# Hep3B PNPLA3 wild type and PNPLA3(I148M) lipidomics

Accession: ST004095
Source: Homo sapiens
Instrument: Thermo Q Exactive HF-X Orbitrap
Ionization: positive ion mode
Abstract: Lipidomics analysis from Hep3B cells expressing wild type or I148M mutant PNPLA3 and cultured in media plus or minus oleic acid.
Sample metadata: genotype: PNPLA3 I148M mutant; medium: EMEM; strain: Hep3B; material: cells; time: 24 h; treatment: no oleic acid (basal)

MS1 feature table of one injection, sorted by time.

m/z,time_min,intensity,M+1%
699.603,19.90,2.8e6,-
1754.523,19.90,2.4e6,55
919.711,19.90,2.2e6,-
829.727,19.90,1.2e6,-
726.692,19.90,1.1e6,-
282.279,19.90,8.2e5,-
1423.036,19.91,7.1e6,99
1475.065,19.91,2.9e6,72
830.730,19.91,1.0e6,-
496.421,19.91,1.0e6,-
584.473,19.91,8.7e5,-
218.189,19.91,8.2e5,-
1449.051,19.93,4.5e6,83
599.503,19.93,4.1e6,47
687.630,19.93,2.5e6,-
969.731,19.93,2.1e6,62
760.583,19.93,1.9e6,-
881.698,19.93,1.5e6,-
1407.011,19.93,1.2e6,-
1004.826,19.93,1.0e6,-
953.756,19.94,5.7e6,64
589.518,19.94,5.6e6,52
1690.491,19.94,4.8e6,65
890.779,19.94,3.2e6,-
855.683,19.94,2.4e6,-
841.715,19.94,1.8e6,-
1791.530,19.94,1.6e6,118
1397.021,19.94,1.4e6,96
856.745,19.94,1.2e6,-
352.245,19.94,9.5e5,-
1678.493,19.96,4.6e6,43
1663.474,19.96,4.2e6,124
1765.521,19.96,4.2e6,125
952.813,19.96,3.5e6,-
1777.519,19.96,3.4e6,121
214.364,19.96,3.1e6,-
916.795,19.96,1.9e6,-
1657.434,19.96,1.2e6,-
1739.504,19.97,7.3e6,110
1625.458,19.97,6.3e6,105
1651.475,19.97,6.3e6,116
943.714,19.97,4.4e6,68
978.812,19.97,3.4e6,78
1827.541,19.97,3.0e6,155
649.518,19.97,2.6e6,57
1854.559,19.97,2.5e6,-
815.783,19.97,2.2e6,-
230.692,19.97,1.4e6,-
1631.415,19.97,1.2e6,-
1721.461,19.97,1.1e6,-
644.494,19.97,8.3e5,-
561.487,19.99,7.9e6,38
1713.490,19.99,6.0e6,130
509.456,19.99,4.9e6,43
1599.443,19.99,3.4e6,104
1638.463,19.99,3.1e6,66
829.667,19.99,2.5e6,-
906.762,19.99,2.5e6,-
864.769,19.99,2.4e6,61
891.783,19.99,1.9e6,-
1000.891,19.99,1.3e6,-
836.712,19.99,1.3e6,-
579.528,19.99,1.0e6,-
551.503,20.00,8.4e6,44
813.693,20.00,8.4e6,46
839.709,20.00,8.1e6,58
537.487,20.00,4.2e6,32
623.503,20.00,3.8e6,58
1687.472,20.00,3.2e6,118
1801.521,20.00,3.2e6,114
1725.487,20.00,1.5e6,-
759.672,20.00,1.2e6,-
639.581,20.00,1.1e6,-
962.816,20.02,4.7e6,85
917.699,20.02,4.5e6,72
1751.504,20.02,2.8e6,113
787.677,20.02,2.2e6,-
954.809,20.02,2.0e6,-
658.595,20.02,1.8e6,-
704.630,20.02,1.6e6,-
1447.034,20.02,1.4e6,60
537.535,20.02,9.5e5,-
628.499,20.02,8.7e5,-
1026.848,20.03,5.7e6,65
856.687,20.03,1.7e6,-
663.639,20.03,7.7e5,-
891.740,20.05,3.2e6,54
718.646,20.05,2.6e6,-
917.799,20.05,1.6e6,-
419.315,20.05,1.5e6,-
865.726,20.06,5.9e6,57
729.658,20.06,2.2e6,-
587.503,20.06,1.9e6,50
725.687,20.06,1.2e6,-
732.550,20.06,1.1e6,-
218.211,20.06,7.1e5,-
665.598,20.08,4.0e6,-
1006.841,20.08,2.7e6,67
825.693,20.08,2.0e6,72
881.699,20.08,1.9e6,-
565.566,20.08,1.2e6,-
1793.551,20.08,1.2e6,-
702.536,20.08,1.1e6,-
971.746,20.09,3.7e6,69
679.567,20.09,1.7e6,-
313.321,20.09,1.6e6,-
438.378,20.09,1.3e6,-
933.788,20.09,1.2e6,-
669.624,20.09,1.1e6,-
945.730,20.11,7.3e6,68
980.825,20.11,5.9e6,73
1857.583,20.11,2.6e6,123
1768.539,20.11,2.3e6,83
916.634,20.11,2.1e6,-
653.550,20.11,1.9e6,-
933.076,20.11,1.9e6,-
965.826,20.11,1.5e6,-
917.626,20.11,1.5e6,-
966.844,20.11,1.5e6,-
1837.530,20.11,1.3e6,-
934.093,20.11,1.3e6,-
989.834,20.11,1.2e6,-
246.101,20.11,1.2e6,-
988.833,20.11,1.1e6,-
900.742,20.11,9.2e5,-
1831.569,20.12,6.6e6,122
907.774,20.12,3.0e6,76
369.351,20.12,2.3e6,-
1794.555,20.12,1.6e6,67
231.447,20.12,1.1e6,-
231.202,20.12,1.1e6,-
231.196,20.12,1.0e6,-
452.394,20.12,1.0e6,-
1805.555,20.14,6.9e6,140
703.625,20.14,6.5e6,-
919.715,20.14,6.3e6,53
954.812,20.14,5.7e6,54
625.518,20.14,5.5e6,40
651.534,20.14,2.3e6,55
1811.516,20.14,2.0e6,-
906.710,20.14,1.7e6,57
890.963,20.14,1.7e6,-
482.405,20.14,1.6e6,-
1779.538,20.15,6.0e6,129
798.744,20.15,2.8e6,-
940.829,20.15,2.2e6,-
224.692,20.15,1.3e6,-
599.503,20.17,4.2e6,48
930.810,20.17,3.6e6,-
1718.522,20.17,2.4e6,-
896.719,20.18,2.5e6,-
702.650,20.18,2.3e6,-
1703.505,20.20,6.8e6,100
1735.547,20.20,3.5e6,-
867.271,20.20,3.5e6,-
218.692,20.20,2.4e6,-
870.702,20.20,1.9e6,-
214.361,20.21,6.7e6,-
841.586,20.21,5.9e6,-
1711.480,20.21,3.8e6,-
882.398,20.21,3.1e6,-
851.731,20.21,2.7e6,-
905.795,20.21,2.3e6,-
856.045,20.23,5.7e6,-
1658.444,20.23,4.9e6,-
831.741,20.23,4.6e6,-
857.059,20.23,3.4e6,-
842.578,20.23,3.3e6,-
212.188,20.23,2.8e6,-
212.444,20.23,1.7e6,-
848.318,20.24,2.8e6,-
212.194,20.24,2.5e6,-
212.439,20.24,2.3e6,-
815.898,20.26,6.0e6,-
822.319,20.26,2.8e6,-
816.890,20.26,2.7e6,-
205.685,20.26,1.9e6,-
1632.426,20.27,4.3e6,117
205.690,20.27,2.4e6,-
205.936,20.27,2.2e6,-
205.941,20.27,1.8e6,-
547.472,20.27,1.5e6,-
801.694,20.29,6.4e6,-
843.685,20.29,3.3e6,-
879.785,20.29,2.1e6,-
302.794,20.29,1.7e6,-
214.363,20.30,5.0e6,-
910.785,20.30,3.7e6,-
521.456,20.30,2.1e6,-
526.431,20.30,1.8e6,-
1808.572,20.32,3.4e6,-
1660.445,20.32,2.4e6,-
684.611,20.32,2.2e6,-
218.698,20.32,1.6e6,-
874.885,20.33,6.7e6,69
874.684,20.33,6.6e6,52
1756.541,20.33,3.8e6,-
1684.457,20.33,3.6e6,102
882.396,20.33,2.7e6,-
857.758,20.33,2.7e6,-
867.271,20.33,2.5e6,-
495.440,20.33,1.9e6,-
570.457,20.33,1.8e6,-
384.325,20.33,1.6e6,-
629.548,20.33,1.3e6,-
904.796,20.35,4.6e6,-
1781.557,20.35,3.7e6,114
1710.476,20.35,2.9e6,-
274.274,20.35,2.7e6,-
1737.495,20.35,2.1e6,-
1641.489,20.35,2.0e6,114
1744.538,20.35,1.7e6,-
575.479,20.35,1.6e6,-
895.714,20.36,4.9e6,-
718.646,20.36,2.7e6,-
869.698,20.38,3.7e6,-
967.882,20.38,2.1e6,-
556.441,20.38,1.4e6,-
1667.505,20.39,4.5e6,137
930.811,20.39,4.5e6,56
1763.509,20.39,2.0e6,-
1026.846,20.39,1.8e6,-
1783.569,20.41,7.0e6,104
904.814,20.41,5.5e6,-
627.534,20.41,5.2e6,51
956.825,20.41,4.0e6,61
921.730,20.41,3.8e6,-
834.755,20.41,3.2e6,-
896.718,20.41,2.8e6,-
1809.582,20.41,2.6e6,127
990.849,20.41,2.6e6,78
883.774,20.41,2.5e6,-
905.800,20.41,2.4e6,-
702.651,20.41,2.2e6,-
729.657,20.41,1.8e6,-
963.906,20.41,1.6e6,-
701.583,20.41,1.3e6,-
225.196,20.41,1.1e6,-
663.453,20.42,2.1e6,-
225.202,20.42,1.2e6,-
313.321,20.43,1.9e6,-
565.566,20.43,1.1e6,-
1771.568,20.45,6.7e6,108
1054.879,20.45,4.5e6,76
909.730,20.45,3.2e6,43
617.549,20.45,2.8e6,-
944.827,20.45,2.8e6,76
687.630,20.45,2.6e6,-
1693.521,20.47,7.9e6,109
657.592,20.47,3.3e6,-
1774.581,20.47,2.5e6,-
1699.481,20.47,1.5e6,-
918.810,20.48,7.5e6,55
883.714,20.48,5.2e6,55
863.867,20.48,3.5e6,-
1796.575,20.48,2.9e6,-
1712.495,20.48,2.6e6,138
614.483,20.48,2.1e6,-
215.692,20.48,2.0e6,-
845.758,20.48,2.0e6,-
215.943,20.48,1.4e6,-
703.655,20.48,1.2e6,-
591.533,20.50,6.4e6,45
855.425,20.50,3.6e6,49
870.239,20.50,3.4e6,-
1686.477,20.50,2.6e6,123
871.255,20.50,2.0e6,-
482.405,20.50,1.9e6,-
215.698,20.50,1.9e6,-
215.949,20.50,1.7e6,-
209.189,20.50,1.5e6,-
892.794,20.51,6.6e6,50
843.886,20.51,3.7e6,-
857.699,20.51,3.7e6,49
829.743,20.51,3.1e6,-
1769.552,20.51,2.0e6,138
830.732,20.51,1.9e6,-
209.194,20.51,1.6e6,-
438.378,20.51,1.2e6,-
837.680,20.52,3.2e6,-
1660.463,20.52,2.3e6,-
209.439,20.52,1.3e6,-
955.779,20.52,1.2e6,-
209.445,20.52,1.1e6,-
658.595,20.54,1.5e6,-
815.709,20.55,5.4e6,51
1773.575,20.55,5.3e6,-
1797.583,20.55,4.5e6,164
566.522,20.55,1.7e6,-
419.315,20.55,1.2e6,-
282.279,20.55,1.0e6,-
732.551,20.55,9.7e5,-
1823.599,20.57,3.8e6,123
1836.602,20.57,3.3e6,-
1007.869,20.57,2.6e6,-
668.616,20.57,2.2e6,-
1034.873,20.57,1.9e6,-
683.656,20.57,1.8e6,-
666.658,20.57,1.7e6,-
512.416,20.57,1.2e6,-
679.566,20.58,5.3e6,51
1913.649,20.58,4.7e6,150
985.881,20.58,3.4e6,-
723.600,20.58,3.1e6,66
746.659,20.58,2.4e6,-
1035.877,20.58,2.2e6,-
1850.617,20.58,2.2e6,-
666.600,20.58,2.0e6,-
1784.569,20.58,1.6e6,-
993.861,20.58,1.5e6,-
238.454,20.58,1.3e6,-
584.473,20.58,1.1e6,-
973.761,20.60,7.4e6,56
1008.857,20.60,6.5e6,71
935.805,20.60,5.3e6,62
994.876,20.60,2.5e6,63
961.484,20.60,2.4e6,-
238.203,20.60,1.8e6,-
238.210,20.60,1.4e6,-
653.550,20.61,6.8e6,54
1861.613,20.61,4.9e6,152
1835.601,20.61,2.8e6,-
962.501,20.61,1.6e6,-
540.447,20.61,1.1e6,-
947.745,20.63,3.5e6,-
966.848,20.64,4.3e6,82
924.749,20.64,2.7e6,-
958.841,20.66,5.9e6,-
910.793,20.67,5.8e6,-
894.939,20.67,5.5e6,-
932.826,20.67,5.5e6,56
225.700,20.67,3.4e6,-
895.927,20.67,3.2e6,-
225.706,20.67,2.6e6,-
225.951,20.67,2.4e6,-
1741.527,20.69,4.7e6,69
631.565,20.69,4.2e6,-
918.844,20.69,3.1e6,-
1760.571,20.70,7.8e6,-
885.456,20.70,5.9e6,-
219.196,20.70,5.1e6,-
917.829,20.70,4.8e6,-
219.202,20.70,4.4e6,-
1759.569,20.70,4.4e6,-
859.771,20.70,4.2e6,-
219.453,20.70,3.2e6,-
219.447,20.70,2.9e6,-
870.250,20.72,6.2e6,-
302.790,20.72,2.5e6,-
214.364,20.73,6.2e6,-
212.943,20.75,2.6e6,-
843.574,20.76,8.1e6,-
858.087,20.76,8.0e6,-
1689.495,20.76,6.8e6,44
859.102,20.76,5.2e6,-
844.566,20.76,5.1e6,-
606.552,20.76,4.3e6,-
212.698,20.76,3.7e6,-
212.692,20.76,3.5e6,-
833.760,20.76,3.0e6,-
212.948,20.76,2.7e6,-
871.715,20.78,3.4e6,-
1662.475,20.81,5.3e6,120
817.887,20.81,4.6e6,-
906.814,20.81,4.3e6,53
845.699,20.81,3.3e6,-
1688.495,20.81,3.1e6,-
818.879,20.81,2.7e6,-
1030.879,20.81,2.6e6,94
206.194,20.81,2.2e6,-
206.189,20.81,1.8e6,-
206.439,20.81,1.5e6,-
880.802,20.82,6.7e6,43
666.601,20.82,3.0e6,-
630.553,20.82,2.8e6,-
992.864,20.84,4.3e6,88
601.518,20.84,3.6e6,55
383.330,20.84,2.6e6,-
1697.553,20.86,7.7e6,111
907.771,20.86,7.1e6,60
1671.537,20.86,6.2e6,116
575.503,20.86,5.2e6,-
932.826,20.86,4.3e6,53
629.550,20.86,3.7e6,-
1813.611,20.86,2.9e6,136
923.745,20.86,1.9e6,-
759.672,20.86,1.7e6,-
1749.584,20.87,8.1e6,99
888.800,20.87,5.6e6,76
665.598,20.87,3.9e6,-
576.506,20.87,3.2e6,-
897.730,20.87,2.6e6,-
274.274,20.87,2.1e6,-
700.606,20.87,1.9e6,-
822.753,20.87,1.3e6,-
419.315,20.88,1.3e6,-
959.800,20.90,5.4e6,64
933.787,20.90,4.5e6,57
972.858,20.90,3.0e6,-
1056.894,20.90,2.6e6,-
